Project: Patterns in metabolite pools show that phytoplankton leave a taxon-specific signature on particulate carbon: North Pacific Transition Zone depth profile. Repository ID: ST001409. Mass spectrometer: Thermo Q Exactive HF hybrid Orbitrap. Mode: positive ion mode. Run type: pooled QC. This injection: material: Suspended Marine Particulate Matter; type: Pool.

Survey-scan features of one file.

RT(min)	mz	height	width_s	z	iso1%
5.14	353.936	2.8e6	78	-	-
5.14	413.778	9.7e5	10	1	7
5.14	442.869	5.2e5	22	-	-
5.14	194.886	4.5e5	19	-	-
5.14	328.842	3.5e5	12	-	-
5.14	165.008	3.4e5	37	-	-
5.15	411.780	5.8e5	10	1	11
5.15	192.888	5.3e5	17	-	-
5.15	103.956	4.4e5	39	-	-
5.17	221.897	3.2e5	20	-	-
5.20	111.056	4.1e5	6	-	-
5.21	444.867	4.3e5	22	-	-
5.23	355.934	1.3e6	72	-	-
5.24	444.271	2.9e5	137	-	-
5.32	338.342	3.8e5	235	-	-
5.32	282.279	3.0e5	233	1	25
5.35	292.014	3.2e5	301	-	-
5.41	154.053	1.0e6	15	1	5
5.44	83.061	1.0e7	640	-	-
5.47	279.890	3.3e5	79	-	-
5.47	215.106	2.4e5	15	-	-
5.48	126.066	1.9e6	51	-	-
5.50	277.890	2.5e5	81	-	-
5.59	138.055	1.5e8	21	1	8
5.59	139.052	5.8e5	21	1	9
5.59	119.061	3.3e5	20	-	-
5.61	174.022	1.6e6	16	1	7
5.61	199.181	3.2e5	27	-	-
5.62	94.066	1.2e6	23	1	7
5.62	90.092	1.0e6	208	1	6
5.62	96.045	3.2e5	22	-	-
5.64	84.064	4.9e5	267	-	-
5.73	111.092	3.5e5	6	-	-
5.79	181.102	5.9e5	27	-	-
5.85	61.040	9.1e5	81	-	-
5.91	120.081	1.7e6	27	1	8
5.93	166.086	2.4e6	26	1	9
5.93	184.073	4.0e5	31	-	-
5.96	118.123	4.5e5	24	-	-
6.07	200.049	2.8e5	53	-	-
